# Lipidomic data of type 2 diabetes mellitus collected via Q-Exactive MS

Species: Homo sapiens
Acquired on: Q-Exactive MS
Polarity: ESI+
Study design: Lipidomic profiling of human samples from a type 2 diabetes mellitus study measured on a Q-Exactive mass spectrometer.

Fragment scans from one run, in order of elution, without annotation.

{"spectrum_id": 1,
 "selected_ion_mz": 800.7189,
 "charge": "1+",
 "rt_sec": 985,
 "peaks": [[564.6434, 100], [184.0731, 49], [565.6468, 16], [195.0359, 16], [116.9680, 14], [237.0826, 13], [86.0969, 7], [124.9998, 4], [57.0706, 2]]}

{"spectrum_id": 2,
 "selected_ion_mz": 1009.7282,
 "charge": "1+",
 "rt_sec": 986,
 "peaks": [[184.0730, 100], [815.6986, 17], [86.0969, 15], [124.9997, 10], [816.7019, 4]]}

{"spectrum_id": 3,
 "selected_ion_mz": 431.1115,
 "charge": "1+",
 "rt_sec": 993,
 "peaks": [[195.0359, 100], [116.9681, 91], [237.0826, 74], [134.9787, 9], [152.9886, 5]]}

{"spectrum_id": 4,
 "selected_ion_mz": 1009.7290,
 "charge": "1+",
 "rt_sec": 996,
 "peaks": [[184.0732, 100], [282.2789, 29], [283.2821, 21], [815.6999, 18], [86.0970, 14], [124.9998, 9], [284.2849, 6], [310.3096, 5], [311.3133, 5], [629.5397, 4], [628.5378, 4], [816.7040, 4], [308.2950, 3], [81.0704, 2], [185.0769, 2]]}

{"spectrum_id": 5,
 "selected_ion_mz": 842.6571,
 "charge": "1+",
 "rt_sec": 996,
 "peaks": [[195.0359, 100], [116.9681, 69], [184.0731, 52], [86.0969, 9], [124.9998, 5], [134.9784, 2], [185.0766, 2]]}

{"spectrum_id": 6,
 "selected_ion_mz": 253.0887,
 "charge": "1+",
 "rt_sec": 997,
 "peaks": [[59.0611, 100], [108.9267, 52], [116.9681, 51], [195.0358, 42], [168.9837, 36], [132.9628, 12], [126.9370, 11], [92.0212, 7], [193.0029, 4], [150.9554, 4], [211.0303, 4], [150.9733, 3]]}

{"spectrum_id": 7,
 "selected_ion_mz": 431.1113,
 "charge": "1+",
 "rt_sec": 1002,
 "peaks": [[195.0359, 100], [116.9681, 92], [237.0826, 78], [134.9785, 6], [92.0215, 4], [196.0394, 2], [152.9887, 2], [165.0912, 2], [238.0861, 2]]}

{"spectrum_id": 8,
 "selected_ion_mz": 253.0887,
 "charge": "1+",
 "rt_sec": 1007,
 "peaks": [[59.0612, 100], [108.9268, 59], [168.9837, 44], [116.9681, 43], [195.0360, 43], [132.9630, 15], [126.9372, 11], [211.0305, 6], [150.9563, 4], [92.0193, 4], [150.9733, 3], [193.0025, 3]]}

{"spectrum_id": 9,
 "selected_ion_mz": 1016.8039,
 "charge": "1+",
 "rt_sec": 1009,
 "peaks": [[310.3098, 100], [282.2787, 70], [308.2943, 23], [311.3132, 8], [609.5224, 6], [283.2820, 6], [637.5554, 5], [306.2787, 4], [95.0859, 3], [81.0704, 3], [91.0546, 2], [71.0861, 2], [79.0547, 2], [93.0704, 2], [309.2977, 2]]}

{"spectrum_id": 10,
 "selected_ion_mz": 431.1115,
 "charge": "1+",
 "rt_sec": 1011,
 "peaks": [[195.0359, 100], [116.9681, 97], [237.0826, 84], [134.9786, 8], [152.9891, 4], [92.0240, 3], [196.0393, 2], [165.0909, 2]]}

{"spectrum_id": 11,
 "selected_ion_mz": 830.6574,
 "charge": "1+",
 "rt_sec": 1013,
 "peaks": [[195.0359, 100], [116.9681, 68], [184.0732, 31], [593.6783, 21], [594.6812, 6], [86.0970, 5], [592.6747, 4], [124.9998, 3], [134.9785, 3], [237.0824, 3], [152.9888, 3], [196.0394, 2]]}

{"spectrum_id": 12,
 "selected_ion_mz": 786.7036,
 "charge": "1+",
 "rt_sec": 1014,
 "peaks": [[592.6744, 100], [184.0730, 21], [593.6777, 18], [86.0969, 3], [284.3306, 2], [340.3932, 2], [57.0706, 2]]}

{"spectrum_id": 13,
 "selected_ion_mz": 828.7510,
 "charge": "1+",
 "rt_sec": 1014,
 "peaks": [[592.6747, 100], [195.0359, 18], [593.6779, 18], [237.0826, 15], [116.9681, 15], [184.0731, 8], [284.3309, 3], [340.3936, 2], [71.0862, 2]]}

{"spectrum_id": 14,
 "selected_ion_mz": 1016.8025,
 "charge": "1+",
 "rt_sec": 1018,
 "peaks": [[308.2945, 100], [310.3101, 66], [282.2791, 31], [324.3259, 7], [611.5418, 5], [309.2985, 5], [311.3126, 5], [93.0703, 4], [81.0705, 4], [609.5236, 3], [95.0858, 3], [79.0548, 3], [307.2980, 3], [83.0860, 3], [91.0546, 2], [98.0604, 2], [195.0363, 2], [121.1012, 2]]}

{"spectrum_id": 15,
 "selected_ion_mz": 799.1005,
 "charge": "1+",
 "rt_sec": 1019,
 "peaks": [[217.0177, 100], [411.0464, 27], [184.0731, 21], [324.3254, 8], [500.3882, 4], [86.0970, 4], [218.0209, 2]]}

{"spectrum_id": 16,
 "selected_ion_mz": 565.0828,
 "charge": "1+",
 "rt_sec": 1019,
 "peaks": [[195.0359, 100], [371.0539, 70], [116.9681, 60], [329.0068, 9], [268.9491, 8], [310.9962, 6], [118.9838, 4], [159.0144, 4], [372.0571, 3], [184.8558, 3], [134.9786, 3], [353.0425, 2], [192.8969, 2], [196.0397, 2]]}

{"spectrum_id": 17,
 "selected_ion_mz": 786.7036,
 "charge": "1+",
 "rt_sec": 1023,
 "peaks": [[592.6744, 100], [184.0730, 57], [593.6782, 18], [86.0969, 10], [124.9997, 5], [57.0707, 3], [340.3919, 3], [284.3307, 3], [60.0815, 2], [71.0861, 2]]}

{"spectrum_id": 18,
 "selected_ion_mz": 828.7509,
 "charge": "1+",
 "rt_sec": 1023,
 "peaks": [[592.6744, 100], [195.0358, 37], [116.9680, 28], [593.6776, 16], [237.0824, 14], [184.0730, 6], [284.3313, 3], [71.0861, 2], [340.3929, 2]]}

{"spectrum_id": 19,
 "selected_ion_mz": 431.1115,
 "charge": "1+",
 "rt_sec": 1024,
 "peaks": [[195.0359, 100], [116.9681, 89], [237.0826, 67], [134.9782, 7], [238.0856, 3], [152.9889, 3], [196.0395, 3]]}

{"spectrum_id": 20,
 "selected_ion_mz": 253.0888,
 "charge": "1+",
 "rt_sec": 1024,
 "peaks": [[59.0612, 100], [108.9268, 68], [116.9681, 57], [168.9838, 52], [195.0360, 49], [132.9629, 20], [126.9371, 10], [211.0310, 6], [150.9734, 4], [150.9557, 4], [193.0022, 3], [90.9165, 3]]}

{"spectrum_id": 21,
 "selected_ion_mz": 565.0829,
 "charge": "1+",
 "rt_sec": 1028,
 "peaks": [[195.0359, 100], [371.0539, 74], [116.9681, 59], [329.0069, 9], [310.9966, 6], [268.9494, 6], [372.0571, 4], [159.0148, 3], [118.9838, 3], [184.8555, 3], [353.0435, 3], [134.9782, 3], [196.0396, 3], [192.8974, 2]]}

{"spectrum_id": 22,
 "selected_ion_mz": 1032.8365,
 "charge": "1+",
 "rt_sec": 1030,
 "peaks": [[324.3255, 100], [325.3288, 25], [611.5399, 10], [326.3323, 3], [97.1015, 3], [83.0861, 3], [95.0858, 2], [81.0703, 2]]}

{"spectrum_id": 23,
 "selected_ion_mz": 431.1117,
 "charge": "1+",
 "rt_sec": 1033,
 "peaks": [[195.0360, 100], [116.9681, 98], [237.0826, 68], [134.9786, 8], [152.9893, 3], [238.0860, 2], [196.0391, 2]]}

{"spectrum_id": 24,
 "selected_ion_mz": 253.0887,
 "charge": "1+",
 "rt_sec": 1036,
 "peaks": [[59.0611, 100], [108.9268, 73], [116.9681, 58], [168.9838, 52], [195.0359, 46], [132.9629, 21], [126.9370, 11], [211.0307, 7], [193.0026, 5], [150.9555, 4], [150.9736, 3], [90.9162, 2]]}

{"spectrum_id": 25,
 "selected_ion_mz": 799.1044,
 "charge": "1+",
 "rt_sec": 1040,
 "peaks": [[217.0177, 100], [411.0464, 29], [184.0731, 12], [324.3266, 3], [218.0208, 2], [92.0202, 2]]}

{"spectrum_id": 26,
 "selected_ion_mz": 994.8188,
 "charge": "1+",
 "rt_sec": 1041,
 "peaks": [[310.3098, 100], [282.2787, 28], [308.2942, 14], [184.0730, 9], [324.3255, 9], [311.3133, 8], [587.5391, 7], [95.0858, 5], [81.0704, 5], [93.0703, 3], [307.2992, 3], [79.0546, 2], [116.9680, 2], [100.1122, 2], [195.0357, 2]]}

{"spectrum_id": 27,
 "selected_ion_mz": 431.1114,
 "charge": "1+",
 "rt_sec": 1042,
 "peaks": [[195.0359, 100], [116.9681, 89], [237.0826, 69], [134.9787, 7], [152.9884, 3], [238.0861, 2]]}

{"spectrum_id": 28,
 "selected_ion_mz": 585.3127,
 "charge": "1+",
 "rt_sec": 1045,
 "peaks": [[195.0359, 100], [116.9681, 78], [92.0231, 7], [134.9783, 3]]}

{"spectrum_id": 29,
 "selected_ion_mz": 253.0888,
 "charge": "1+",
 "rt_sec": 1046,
 "peaks": [[59.0612, 100], [108.9268, 63], [116.9681, 55], [168.9838, 45], [195.0359, 40], [132.9628, 16], [126.9370, 9], [211.0308, 6], [150.9730, 4], [150.9556, 4], [193.0028, 3], [90.9164, 3]]}

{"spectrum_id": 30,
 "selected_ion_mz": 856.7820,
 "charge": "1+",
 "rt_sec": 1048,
 "peaks": [[620.7060, 100], [195.0359, 20], [621.7092, 17], [116.9681, 16], [237.0826, 13], [68.9682, 5], [312.3621, 3], [340.3929, 3]]}

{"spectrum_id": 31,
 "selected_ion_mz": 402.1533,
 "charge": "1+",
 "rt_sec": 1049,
 "peaks": [[374.1472, 100], [83.0609, 16], [70.0533, 16], [402.1536, 15], [241.0936, 14], [173.0208, 12], [216.0634, 10], [212.0681, 10], [257.0901, 8], [200.0682, 8], [198.0531, 7], [105.0701, 5], [120.0810, 5], [118.0653, 5], [331.1281, 5], [229.0940, 4], [375.1497, 4], [267.0733, 4], [84.0685, 3], [359.1347, 3], [69.0453, 3], [188.0681, 3], [91.0546, 3], [186.1031, 3], [262.0824, 2], [108.0811, 2], [266.0861, 2], [127.0505, 2]]}

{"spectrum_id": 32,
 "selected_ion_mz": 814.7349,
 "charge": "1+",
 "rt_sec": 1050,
 "peaks": [[620.7061, 100], [184.0732, 34], [621.7092, 18], [68.9680, 5], [86.0969, 5], [124.9998, 3], [57.0707, 3], [312.3618, 2], [340.3933, 2], [71.0862, 2]]}

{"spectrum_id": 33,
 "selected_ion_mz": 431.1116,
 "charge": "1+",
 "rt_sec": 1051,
 "peaks": [[195.0359, 100], [116.9681, 95], [237.0827, 66], [134.9785, 6], [152.9893, 2], [92.0208, 2]]}

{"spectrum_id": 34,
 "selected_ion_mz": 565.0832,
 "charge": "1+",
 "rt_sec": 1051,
 "peaks": [[195.0360, 100], [371.0540, 69], [116.9682, 65], [329.0074, 9], [268.9496, 7], [310.9966, 6], [118.9837, 5], [372.0573, 4], [184.8561, 3], [159.0148, 3], [353.0441, 3], [196.0391, 2], [134.9787, 2], [192.8974, 2]]}

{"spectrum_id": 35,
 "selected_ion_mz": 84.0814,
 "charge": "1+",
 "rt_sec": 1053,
 "peaks": [[55.0550, 100], [53.0030, 29], [84.0811, 23], [62.0923, 5]]}

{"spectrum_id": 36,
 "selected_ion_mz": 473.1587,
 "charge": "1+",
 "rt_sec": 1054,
 "peaks": [[195.0359, 100], [116.9681, 87], [237.0826, 85], [134.9785, 7], [413.2652, 6], [238.0853, 4], [152.9886, 2]]}

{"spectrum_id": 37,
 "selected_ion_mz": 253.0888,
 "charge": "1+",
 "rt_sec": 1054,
 "peaks": [[59.0612, 100], [108.9268, 70], [168.9838, 54], [116.9681, 52], [195.0360, 44], [132.9628, 19], [126.9372, 12], [211.0308, 7], [150.9554, 4], [193.0024, 3], [150.9736, 3], [193.0201, 2]]}

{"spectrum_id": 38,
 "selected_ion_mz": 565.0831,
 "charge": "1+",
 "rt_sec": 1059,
 "peaks": [[195.0359, 100], [116.9681, 62], [371.0538, 60], [329.0067, 9], [268.9493, 7], [310.9969, 6], [118.9836, 4], [372.0576, 3], [134.9783, 3], [184.8558, 3], [196.0391, 3], [353.0444, 3], [159.0149, 3]]}

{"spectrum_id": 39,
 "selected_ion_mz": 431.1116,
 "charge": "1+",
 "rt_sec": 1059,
 "peaks": [[195.0359, 100], [116.9681, 96], [237.0826, 80], [134.9783, 7], [152.9889, 4], [238.0854, 3], [196.0393, 2]]}

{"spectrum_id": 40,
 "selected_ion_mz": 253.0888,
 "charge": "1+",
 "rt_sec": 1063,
 "peaks": [[59.0612, 100], [108.9268, 66], [116.9681, 52], [168.9837, 51], [195.0360, 46], [132.9628, 19], [126.9372, 12], [211.0305, 6], [150.9735, 4], [193.0027, 3], [134.9787, 3], [150.9555, 3], [90.9163, 3]]}
